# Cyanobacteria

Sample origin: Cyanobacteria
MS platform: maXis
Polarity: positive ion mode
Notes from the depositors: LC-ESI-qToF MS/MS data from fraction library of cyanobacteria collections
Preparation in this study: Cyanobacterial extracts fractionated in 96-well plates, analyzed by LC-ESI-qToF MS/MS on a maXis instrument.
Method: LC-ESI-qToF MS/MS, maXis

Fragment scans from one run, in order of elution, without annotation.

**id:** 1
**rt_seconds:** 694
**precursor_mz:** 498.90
Peak: 158.96 / 14.6
Peak: 226.95 / 100.0
Peak: 227.95 / 6.9
Peak: 294.94 / 4.4
Peak: 362.93 / 17.2
Peak: 430.91 / 8.1
Peak: 495.57 / 11.3
Peak: 496.56 / 9.3
$$$$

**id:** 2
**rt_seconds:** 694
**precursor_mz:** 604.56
Peak: 129.98 / 3.9
Peak: 150.12 / 4.5
Peak: 158.96 / 15.0
Peak: 174.94 / 5.1
Peak: 200.04 / 6.4
Peak: 200.95 / 4.6
Peak: 226.95 / 19.9
Peak: 227.96 / 5.1
Peak: 272.95 / 3.9
Peak: 294.94 / 4.8
Peak: 311.06 / 3.9
Peak: 331.01 / 4.4
Peak: 342.27 / 5.2
Peak: 350.97 / 4.6
Peak: 362.93 / 5.3
Peak: 430.92 / 5.4
Peak: 434.43 / 4.1
Peak: 446.89 / 6.5
Peak: 473.45 / 4.0
Peak: 482.39 / 5.5
Peak: 507.81 / 4.8
Peak: 520.63 / 4.5
Peak: 560.32 / 4.0
Peak: 566.89 / 4.8
Peak: 601.34 / 4.5
Peak: 601.45 / 4.5
Peak: 604.42 / 10.0
Peak: 604.56 / 100.0
$$$$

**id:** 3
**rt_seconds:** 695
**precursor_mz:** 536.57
Peak: 159.00 / 3.4
Peak: 226.95 / 6.0
Peak: 234.07 / 3.7
Peak: 242.24 / 2.8
Peak: 254.28 / 3.5
Peak: 268.30 / 3.2
Peak: 283.31 / 3.0
Peak: 284.29 / 10.6
Peak: 285.26 / 3.1
Peak: 285.29 / 3.5
Peak: 294.95 / 3.2
Peak: 329.25 / 2.7
Peak: 362.92 / 2.3
Peak: 366.27 / 2.9
Peak: 424.46 / 3.2
Peak: 478.53 / 4.4
Peak: 485.29 / 2.7
Peak: 492.54 / 2.3
Peak: 495.28 / 2.6
Peak: 516.56 / 2.8
Peak: 519.37 / 2.9
Peak: 532.54 / 3.2
Peak: 534.32 / 2.9
Peak: 534.57 / 7.7
Peak: 536.39 / 3.3
Peak: 536.50 / 3.3
Peak: 536.57 / 100.0
Peak: 536.77 / 2.9
$$$$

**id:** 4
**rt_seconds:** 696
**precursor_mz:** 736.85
Peak: 51.41 / 9.9
Peak: 62.07 / 5.9
Peak: 111.12 / 7.0
Peak: 158.96 / 8.8
Peak: 194.23 / 7.2
Peak: 226.95 / 100.0
Peak: 228.95 / 7.0
Peak: 294.93 / 12.5
Peak: 324.95 / 7.7
Peak: 355.26 / 7.0
Peak: 362.92 / 27.5
Peak: 422.13 / 7.4
Peak: 430.91 / 31.5
Peak: 431.92 / 8.4
Peak: 480.31 / 5.8
Peak: 481.14 / 7.2
Peak: 498.91 / 13.1
Peak: 533.83 / 6.3
Peak: 566.89 / 9.1
Peak: 568.27 / 6.1
Peak: 579.35 / 6.7
Peak: 585.87 / 6.2
Peak: 604.55 / 12.9
Peak: 618.47 / 5.6
Peak: 634.88 / 5.6
Peak: 646.58 / 7.7
Peak: 702.87 / 5.6
Peak: 736.48 / 8.9
$$$$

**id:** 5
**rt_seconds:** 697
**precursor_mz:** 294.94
Peak: 55.58 / 4.7
Peak: 57.57 / 5.7
Peak: 60.55 / 5.5
Peak: 136.15 / 5.8
Peak: 139.17 / 5.7
Peak: 158.91 / 4.4
Peak: 158.96 / 100.0
Peak: 159.96 / 4.1
Peak: 160.13 / 25.0
Peak: 160.97 / 4.9
Peak: 176.97 / 4.5
Peak: 187.74 / 4.1
Peak: 211.06 / 5.3
Peak: 226.95 / 81.7
Peak: 227.00 / 4.6
Peak: 293.19 / 6.3
Peak: 293.24 / 6.7
Peak: 295.15 / 7.5
Peak: 295.20 / 4.5
$$$$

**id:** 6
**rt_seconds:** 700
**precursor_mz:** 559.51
Peak: 99.95 / 3.7
Peak: 153.18 / 3.3
Peak: 158.96 / 3.5
Peak: 226.95 / 8.7
Peak: 232.93 / 3.6
Peak: 352.90 / 5.5
Peak: 377.22 / 3.9
Peak: 391.15 / 4.9
Peak: 420.88 / 4.6
Peak: 421.91 / 3.7
Peak: 430.94 / 5.2
Peak: 436.14 / 3.4
Peak: 446.97 / 4.2
Peak: 447.27 / 3.8
Peak: 447.91 / 3.3
Peak: 451.48 / 4.2
Peak: 475.80 / 4.1
Peak: 482.87 / 3.7
Peak: 485.62 / 4.0
Peak: 490.29 / 3.5
Peak: 537.06 / 3.4
Peak: 544.44 / 3.5
Peak: 556.54 / 3.4
Peak: 557.43 / 7.2
Peak: 557.51 / 7.4
Peak: 559.18 / 3.3
Peak: 559.38 / 8.9
Peak: 559.52 / 100.0
$$$$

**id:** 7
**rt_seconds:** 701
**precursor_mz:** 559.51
Peak: 140.97 / 5.4
Peak: 216.92 / 5.4
Peak: 226.95 / 4.6
Peak: 230.93 / 5.3
Peak: 271.89 / 5.3
Peak: 346.86 / 4.9
Peak: 349.23 / 5.1
Peak: 352.90 / 4.2
Peak: 354.90 / 5.5
Peak: 362.93 / 5.1
Peak: 366.88 / 4.7
Peak: 420.78 / 5.7
Peak: 420.89 / 8.8
Peak: 422.89 / 5.1
Peak: 426.39 / 4.9
Peak: 490.20 / 4.6
Peak: 493.13 / 6.2
Peak: 516.89 / 5.4
Peak: 524.38 / 5.5
Peak: 556.53 / 5.3
Peak: 556.85 / 4.6
Peak: 557.44 / 5.1
Peak: 557.54 / 5.3
Peak: 559.13 / 5.0
Peak: 559.39 / 6.3
Peak: 559.52 / 100.0
Peak: 559.60 / 11.3
Peak: 559.84 / 6.2
$$$$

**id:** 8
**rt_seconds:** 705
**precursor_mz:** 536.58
Peak: 103.07 / 6.5
Peak: 175.95 / 4.7
Peak: 190.66 / 5.9
Peak: 195.87 / 4.6
Peak: 217.86 / 4.6
Peak: 226.95 / 4.8
Peak: 244.39 / 4.7
Peak: 252.88 / 5.6
Peak: 268.85 / 5.6
Peak: 282.27 / 11.1
Peak: 284.29 / 32.3
Peak: 284.81 / 6.7
Peak: 285.30 / 6.4
Peak: 326.87 / 4.7
Peak: 353.81 / 4.6
Peak: 371.17 / 7.8
Peak: 372.17 / 8.6
Peak: 425.13 / 4.8
Peak: 433.69 / 6.1
Peak: 453.80 / 5.8
Peak: 465.21 / 4.6
Peak: 466.24 / 4.8
Peak: 469.80 / 5.2
Peak: 471.79 / 4.7
Peak: 476.21 / 5.1
Peak: 500.00 / 5.1
Peak: 534.37 / 4.7
Peak: 536.58 / 100.0
$$$$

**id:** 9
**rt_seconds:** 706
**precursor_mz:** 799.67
Peak: 97.10 / 6.3
Peak: 137.13 / 7.2
Peak: 226.95 / 16.6
Peak: 248.07 / 6.9
Peak: 294.93 / 7.6
Peak: 363.36 / 6.9
Peak: 369.19 / 6.9
Peak: 373.16 / 7.0
Peak: 378.91 / 7.5
Peak: 397.24 / 7.3
Peak: 430.95 / 6.4
Peak: 437.19 / 6.9
Peak: 470.83 / 7.9
Peak: 498.90 / 7.9
Peak: 511.16 / 7.5
Peak: 515.37 / 6.3
Peak: 521.46 / 12.6
Peak: 522.46 / 11.7
Peak: 523.47 / 12.7
Peak: 524.47 / 7.0
Peak: 547.46 / 6.7
Peak: 566.89 / 9.9
Peak: 662.15 / 10.0
Peak: 669.18 / 7.5
Peak: 700.10 / 6.6
Peak: 702.89 / 6.3
Peak: 797.60 / 9.1
Peak: 799.68 / 100.0
$$$$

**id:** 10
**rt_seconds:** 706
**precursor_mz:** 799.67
Peak: 111.12 / 7.6
Peak: 158.68 / 9.3
Peak: 158.96 / 8.4
Peak: 219.20 / 7.6
Peak: 226.95 / 61.2
Peak: 242.92 / 8.7
Peak: 252.89 / 10.8
Peak: 320.86 / 10.6
Peak: 362.93 / 17.4
Peak: 420.89 / 10.3
Peak: 430.91 / 12.7
Peak: 463.87 / 8.1
Peak: 467.02 / 7.8
Peak: 481.43 / 7.8
Peak: 498.89 / 9.2
Peak: 521.45 / 10.0
Peak: 523.47 / 30.5
Peak: 524.46 / 13.8
Peak: 543.44 / 8.5
Peak: 545.44 / 8.9
Peak: 547.47 / 7.3
Peak: 549.47 / 13.6
Peak: 551.49 / 8.5
Peak: 556.85 / 7.3
Peak: 566.89 / 9.5
Peak: 588.79 / 9.8
Peak: 624.83 / 7.4
Peak: 799.68 / 100.0
$$$$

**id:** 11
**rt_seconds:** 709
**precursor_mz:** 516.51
Peak: 135.06 / 6.6
Peak: 158.96 / 14.3
Peak: 163.07 / 7.1
Peak: 174.94 / 6.1
Peak: 176.95 / 6.8
Peak: 202.85 / 8.5
Peak: 226.95 / 28.8
Peak: 242.92 / 27.2
Peak: 243.94 / 11.3
Peak: 294.94 / 11.0
Peak: 303.15 / 6.8
Peak: 336.94 / 6.4
Peak: 362.92 / 14.9
Peak: 363.92 / 7.1
Peak: 403.04 / 7.4
Peak: 417.22 / 6.1
Peak: 430.92 / 6.0
Peak: 447.28 / 6.6
Peak: 449.17 / 8.5
Peak: 455.83 / 8.2
Peak: 457.34 / 6.9
Peak: 485.28 / 6.4
Peak: 498.89 / 6.9
Peak: 514.32 / 10.4
Peak: 514.54 / 9.4
Peak: 516.36 / 12.6
Peak: 516.51 / 100.0
Peak: 516.60 / 7.7
$$$$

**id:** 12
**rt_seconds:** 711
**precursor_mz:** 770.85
Peak: 72.76 / 4.4
Peak: 101.82 / 5.8
Peak: 135.98 / 4.3
Peak: 158.96 / 16.6
Peak: 226.95 / 100.0
Peak: 227.96 / 9.2
Peak: 362.93 / 25.1
Peak: 363.93 / 7.0
Peak: 379.92 / 4.0
Peak: 430.92 / 30.3
Peak: 431.92 / 4.7
Peak: 498.90 / 37.1
Peak: 499.90 / 7.4
Peak: 530.46 / 4.5
Peak: 566.89 / 19.8
Peak: 568.89 / 4.0
Peak: 634.88 / 10.6
Peak: 636.90 / 5.3
Peak: 702.87 / 5.1
Peak: 770.70 / 4.0
$$$$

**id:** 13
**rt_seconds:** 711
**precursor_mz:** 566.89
Peak: 53.18 / 5.1
Peak: 158.96 / 40.8
Peak: 215.59 / 5.8
Peak: 216.93 / 5.6
Peak: 224.98 / 5.5
Peak: 225.00 / 6.8
Peak: 226.95 / 100.0
Peak: 227.96 / 4.9
Peak: 228.96 / 7.3
Peak: 254.29 / 4.9
Peak: 282.32 / 4.8
Peak: 283.27 / 4.7
Peak: 283.31 / 4.8
Peak: 294.94 / 17.7
Peak: 310.32 / 8.1
Peak: 362.93 / 59.8
Peak: 363.93 / 6.9
Peak: 363.99 / 4.6
Peak: 364.93 / 11.5
Peak: 388.96 / 4.7
Peak: 430.92 / 34.9
Peak: 460.10 / 4.9
Peak: 467.53 / 5.3
Peak: 498.90 / 6.5
Peak: 562.36 / 6.2
Peak: 566.58 / 4.8
Peak: 566.63 / 6.7
Peak: 566.89 / 7.1
$$$$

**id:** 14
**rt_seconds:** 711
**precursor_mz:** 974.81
Peak: 70.76 / 7.4
Peak: 158.96 / 21.3
Peak: 216.92 / 7.0
Peak: 226.95 / 100.0
Peak: 293.16 / 8.7
Peak: 294.94 / 9.0
Peak: 357.90 / 6.4
Peak: 362.93 / 50.2
Peak: 362.99 / 7.0
Peak: 363.93 / 13.8
Peak: 425.88 / 6.7
Peak: 430.92 / 25.6
Peak: 498.90 / 18.2
Peak: 566.89 / 8.1
Peak: 567.89 / 8.0
Peak: 634.88 / 14.9
Peak: 702.86 / 37.3
Peak: 711.09 / 6.7
Peak: 770.85 / 22.5
Peak: 772.86 / 11.7
Peak: 838.84 / 30.3
Peak: 839.87 / 9.1
Peak: 906.83 / 8.1
Peak: 906.97 / 7.7
Peak: 910.64 / 7.3
Peak: 939.81 / 8.3
Peak: 940.81 / 7.0
Peak: 971.64 / 8.7
$$$$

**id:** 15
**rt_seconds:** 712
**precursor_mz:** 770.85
Peak: 88.52 / 4.9
Peak: 158.96 / 30.8
Peak: 159.97 / 4.5
Peak: 169.62 / 4.8
Peak: 226.95 / 100.0
Peak: 227.96 / 6.0
Peak: 228.96 / 4.2
Peak: 362.93 / 27.7
Peak: 371.16 / 4.0
Peak: 430.92 / 25.0
Peak: 431.92 / 10.8
Peak: 441.75 / 4.4
Peak: 498.90 / 41.3
Peak: 566.89 / 23.5
Peak: 634.87 / 13.0
Peak: 702.87 / 8.8
Peak: 770.85 / 5.6
$$$$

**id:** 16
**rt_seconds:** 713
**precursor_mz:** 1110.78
Peak: 158.96 / 13.7
Peak: 226.95 / 38.7
Peak: 262.14 / 7.9
Peak: 294.94 / 12.1
Peak: 336.93 / 8.1
Peak: 362.93 / 100.0
Peak: 363.93 / 17.1
Peak: 430.91 / 59.2
Peak: 431.92 / 13.7
Peak: 498.90 / 12.8
Peak: 566.89 / 17.9
Peak: 634.86 / 12.1
Peak: 702.86 / 13.5
Peak: 706.89 / 8.1
Peak: 770.85 / 15.6
Peak: 838.83 / 35.7
Peak: 906.84 / 14.8
Peak: 935.81 / 9.0
Peak: 941.33 / 9.7
Peak: 974.82 / 23.7
Peak: 975.80 / 10.0
Peak: 977.82 / 9.3
Peak: 1008.81 / 14.4
Peak: 1039.29 / 9.0
Peak: 1039.36 / 8.1
Peak: 1042.79 / 21.8
Peak: 1048.79 / 8.1
Peak: 1076.80 / 11.4
$$$$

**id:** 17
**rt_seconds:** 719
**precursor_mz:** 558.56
Peak: 90.98 / 12.7
Peak: 158.97 / 22.0
Peak: 168.31 / 15.6
Peak: 208.67 / 14.7
Peak: 226.95 / 20.8
Peak: 251.02 / 12.4
Peak: 268.96 / 13.9
Peak: 289.91 / 20.8
Peak: 300.97 / 10.7
Peak: 303.27 / 12.7
Peak: 305.18 / 11.0
Peak: 336.92 / 11.3
Peak: 352.91 / 12.1
Peak: 357.16 / 14.2
Peak: 362.92 / 14.7
Peak: 407.07 / 10.7
Peak: 505.79 / 12.7
Peak: 510.83 / 11.6
Peak: 516.51 / 24.3
Peak: 517.24 / 13.0
Peak: 519.22 / 12.4
Peak: 555.39 / 13.6
Peak: 556.35 / 13.9
Peak: 556.54 / 14.7
Peak: 556.87 / 15.3
Peak: 558.44 / 10.4
Peak: 558.56 / 100.0
Peak: 558.66 / 11.0
$$$$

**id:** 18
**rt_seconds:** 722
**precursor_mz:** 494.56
Peak: 86.67 / 1.5
Peak: 116.10 / 1.4
Peak: 125.61 / 1.4
Peak: 127.49 / 1.8
Peak: 158.96 / 3.1
Peak: 216.70 / 1.8
Peak: 226.95 / 21.1
Peak: 228.27 / 1.3
Peak: 230.93 / 2.0
Peak: 232.99 / 1.4
Peak: 240.30 / 1.6
Peak: 242.25 / 2.4
Peak: 256.26 / 2.5
Peak: 268.29 / 1.4
Peak: 270.28 / 2.7
Peak: 271.29 / 1.7
Peak: 284.30 / 1.3
Peak: 339.10 / 1.3
Peak: 358.14 / 1.3
Peak: 362.93 / 4.2
Peak: 363.93 / 1.6
Peak: 368.47 / 1.3
Peak: 407.88 / 1.4
Peak: 437.50 / 1.6
Peak: 456.26 / 1.4
Peak: 492.55 / 4.4
Peak: 494.57 / 100.0
Peak: 494.65 / 1.3
$$$$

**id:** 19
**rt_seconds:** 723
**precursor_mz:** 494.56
Peak: 90.98 / 1.6
Peak: 158.96 / 6.1
Peak: 213.10 / 1.7
Peak: 221.93 / 1.8
Peak: 226.95 / 16.4
Peak: 242.25 / 6.7
Peak: 242.28 / 3.6
Peak: 244.25 / 1.6
Peak: 256.26 / 2.1
Peak: 260.10 / 1.7
Peak: 270.29 / 2.0
Peak: 271.31 / 2.1
Peak: 294.94 / 3.2
Peak: 308.17 / 1.9
Peak: 331.55 / 2.2
Peak: 357.17 / 1.7
Peak: 357.89 / 2.0
Peak: 362.93 / 7.3
Peak: 411.16 / 1.6
Peak: 430.91 / 2.2
Peak: 452.47 / 1.6
Peak: 453.46 / 1.7
Peak: 482.38 / 2.1
Peak: 494.23 / 1.6
Peak: 494.46 / 2.6
Peak: 494.57 / 100.0
Peak: 494.65 / 1.9
Peak: 494.77 / 1.8
$$$$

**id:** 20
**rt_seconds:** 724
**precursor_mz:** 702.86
Peak: 90.97 / 5.2
Peak: 158.96 / 28.7
Peak: 226.95 / 76.6
Peak: 227.95 / 4.3
Peak: 294.94 / 7.6
Peak: 362.93 / 31.4
Peak: 364.93 / 8.7
Peak: 430.92 / 100.0
Peak: 431.92 / 13.5
Peak: 432.91 / 10.7
Peak: 498.90 / 20.3
Peak: 499.91 / 4.7
Peak: 566.89 / 15.9
Peak: 567.89 / 4.4
Peak: 634.88 / 15.0
$$$$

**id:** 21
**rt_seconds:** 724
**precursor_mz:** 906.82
Peak: 137.90 / 9.5
Peak: 158.96 / 8.3
Peak: 160.97 / 8.7
Peak: 225.96 / 8.2
Peak: 226.95 / 100.0
Peak: 227.95 / 8.2
Peak: 294.93 / 20.2
Peak: 301.16 / 8.2
Peak: 323.22 / 8.0
Peak: 362.92 / 58.4
Peak: 430.91 / 32.1
Peak: 450.96 / 8.2
Peak: 498.91 / 25.0
Peak: 518.81 / 8.7
Peak: 539.24 / 8.5
Peak: 566.82 / 10.0
Peak: 566.88 / 26.7
Peak: 568.90 / 8.2
Peak: 634.87 / 28.6
Peak: 636.87 / 11.3
Peak: 649.49 / 9.6
Peak: 660.04 / 8.5
Peak: 702.87 / 25.0
Peak: 770.85 / 31.7
Peak: 774.80 / 7.8
Peak: 838.86 / 12.2
Peak: 860.99 / 8.5
Peak: 904.65 / 12.1
$$$$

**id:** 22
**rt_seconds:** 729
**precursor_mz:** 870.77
Peak: 106.95 / 8.0
Peak: 158.96 / 21.1
Peak: 159.97 / 8.5
Peak: 226.95 / 100.0
Peak: 227.95 / 9.7
Peak: 271.90 / 6.4
Peak: 329.27 / 8.2
Peak: 352.01 / 6.4
Peak: 362.92 / 21.3
Peak: 369.06 / 6.1
Peak: 396.22 / 6.1
Peak: 430.91 / 26.1
Peak: 434.88 / 7.0
Peak: 498.90 / 10.7
Peak: 502.66 / 6.2
Peak: 519.39 / 6.6
Peak: 550.85 / 7.4
Peak: 566.67 / 6.7
Peak: 566.88 / 10.3
Peak: 568.90 / 6.2
Peak: 592.59 / 6.7
Peak: 634.87 / 7.0
Peak: 702.40 / 6.6
Peak: 799.68 / 13.1
Peak: 800.68 / 8.9
Peak: 803.71 / 6.9
Peak: 839.85 / 6.4
Peak: 868.81 / 10.2
$$$$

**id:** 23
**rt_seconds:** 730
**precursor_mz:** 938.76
Peak: 90.97 / 12.3
Peak: 115.39 / 10.4
Peak: 146.12 / 8.6
Peak: 158.96 / 27.3
Peak: 200.95 / 9.7
Peak: 226.95 / 100.0
Peak: 267.12 / 10.4
Peak: 294.94 / 9.7
Peak: 358.27 / 9.0
Peak: 362.93 / 10.8
Peak: 407.88 / 11.5
Peak: 430.92 / 16.1
Peak: 498.90 / 15.4
Peak: 499.92 / 9.0
Peak: 566.88 / 26.0
Peak: 609.80 / 11.2
Peak: 634.88 / 14.5
Peak: 669.19 / 9.9
Peak: 672.91 / 9.3
Peak: 702.85 / 8.8
Peak: 758.82 / 9.9
Peak: 770.73 / 8.6
Peak: 770.85 / 13.2
Peak: 775.71 / 9.3
Peak: 775.76 / 8.4
Peak: 804.95 / 8.8
Peak: 838.84 / 12.6
Peak: 935.73 / 14.3
$$$$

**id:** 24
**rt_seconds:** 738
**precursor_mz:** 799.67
Peak: 136.06 / 4.8
Peak: 158.97 / 11.9
Peak: 226.95 / 20.3
Peak: 243.94 / 4.2
Peak: 263.21 / 4.9
Peak: 294.94 / 8.8
Peak: 330.74 / 4.2
Peak: 362.92 / 7.3
Peak: 412.92 / 5.6
Peak: 427.29 / 4.4
Peak: 430.91 / 8.5
Peak: 464.90 / 4.8
Peak: 465.22 / 4.6
Peak: 477.31 / 5.1
Peak: 513.43 / 4.3
Peak: 523.47 / 6.6
Peak: 543.42 / 5.0
Peak: 545.46 / 4.4
Peak: 566.09 / 4.5
Peak: 571.50 / 4.2
Peak: 620.55 / 4.6
Peak: 630.09 / 4.3
Peak: 762.38 / 4.8
Peak: 793.36 / 4.3
Peak: 796.82 / 4.4
Peak: 797.67 / 5.0
Peak: 797.74 / 4.8
Peak: 799.68 / 100.0
$$$$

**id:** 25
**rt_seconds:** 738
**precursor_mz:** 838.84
Peak: 46.28 / 10.9
Peak: 72.70 / 7.1
Peak: 107.63 / 9.2
Peak: 158.96 / 11.8
Peak: 168.10 / 6.3
Peak: 226.95 / 100.0
Peak: 227.95 / 7.7
Peak: 228.96 / 7.4
Peak: 249.18 / 6.9
Peak: 250.87 / 6.4
Peak: 291.20 / 7.2
Peak: 294.94 / 9.4
Peak: 329.24 / 25.8
Peak: 355.29 / 6.3
Peak: 362.93 / 25.1
Peak: 425.07 / 7.7
Peak: 430.92 / 21.9
Peak: 465.22 / 6.9
Peak: 500.89 / 6.6
Peak: 523.48 / 6.3
Peak: 566.89 / 27.6
Peak: 567.95 / 6.6
Peak: 629.42 / 6.4
Peak: 634.89 / 15.8
Peak: 669.19 / 11.2
Peak: 701.48 / 6.6
Peak: 702.86 / 32.1
Peak: 770.88 / 8.9
$$$$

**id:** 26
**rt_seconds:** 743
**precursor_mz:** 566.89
Peak: 71.60 / 4.9
Peak: 72.01 / 6.2
Peak: 144.99 / 5.2
Peak: 147.72 / 6.0
Peak: 158.96 / 57.4
Peak: 161.02 / 4.6
Peak: 173.84 / 4.6
Peak: 210.80 / 5.1
Peak: 212.24 / 4.6
Peak: 221.93 / 5.7
Peak: 226.95 / 82.9
Peak: 227.96 / 4.6
Peak: 228.95 / 4.6
Peak: 272.61 / 5.4
Peak: 294.94 / 31.6
Peak: 296.99 / 5.0
Peak: 357.34 / 5.2
Peak: 359.88 / 5.4
Peak: 362.93 / 100.0
Peak: 363.00 / 6.6
Peak: 363.93 / 11.7
Peak: 364.94 / 4.6
Peak: 430.91 / 31.7
Peak: 431.93 / 9.9
Peak: 498.91 / 7.8
Peak: 527.43 / 5.0
Peak: 532.37 / 5.5
Peak: 566.62 / 8.1
$$$$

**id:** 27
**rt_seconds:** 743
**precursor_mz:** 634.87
Peak: 62.27 / 6.9
Peak: 90.98 / 8.6
Peak: 121.70 / 7.6
Peak: 128.09 / 9.4
Peak: 145.17 / 11.6
Peak: 158.96 / 53.1
Peak: 226.95 / 100.0
Peak: 227.96 / 13.2
Peak: 228.95 / 11.8
Peak: 254.29 / 6.6
Peak: 289.57 / 8.2
Peak: 292.95 / 6.8
Peak: 294.94 / 9.1
Peak: 301.65 / 7.7
Peak: 353.93 / 10.4
Peak: 362.93 / 82.2
Peak: 363.93 / 7.9
Peak: 430.91 / 100.0
Peak: 431.92 / 10.2
Peak: 468.32 / 6.8
Peak: 498.90 / 31.1
Peak: 498.97 / 7.7
Peak: 499.91 / 7.9
Peak: 520.61 / 6.6
Peak: 540.65 / 6.9
Peak: 566.89 / 9.4
Peak: 566.95 / 7.4
Peak: 634.57 / 7.2
$$$$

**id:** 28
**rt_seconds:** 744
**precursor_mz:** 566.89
Peak: 52.03 / 4.0
Peak: 84.88 / 6.4
Peak: 90.98 / 4.3
Peak: 134.40 / 5.9
Peak: 158.96 / 38.2
Peak: 159.97 / 6.6
Peak: 160.97 / 4.8
Peak: 202.83 / 4.2
Peak: 213.25 / 6.0
Peak: 224.88 / 4.9
Peak: 226.95 / 100.0
Peak: 268.30 / 4.9
Peak: 282.31 / 5.5
Peak: 294.94 / 16.3
Peak: 295.95 / 4.5
Peak: 308.34 / 5.3
Peak: 362.88 / 4.3
Peak: 362.93 / 56.7
Peak: 363.00 / 4.4
Peak: 363.93 / 12.0
Peak: 430.92 / 25.8
Peak: 432.93 / 4.8
Peak: 501.00 / 4.6
Peak: 515.95 / 4.5
Peak: 532.35 / 5.9
Peak: 566.58 / 4.2
Peak: 566.61 / 6.4
Peak: 566.89 / 4.2
$$$$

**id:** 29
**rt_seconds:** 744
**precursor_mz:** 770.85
Peak: 158.96 / 21.3
Peak: 226.95 / 100.0
Peak: 294.94 / 7.9
Peak: 362.92 / 15.6
Peak: 364.93 / 4.5
Peak: 412.21 / 4.2
Peak: 425.90 / 4.1
Peak: 430.91 / 26.7
Peak: 431.91 / 4.6
Peak: 498.90 / 29.9
Peak: 499.91 / 5.1
Peak: 566.89 / 21.1
Peak: 567.90 / 4.5
Peak: 634.88 / 19.5
Peak: 702.87 / 6.3
Peak: 733.32 / 4.1
Peak: 770.46 / 4.1
$$$$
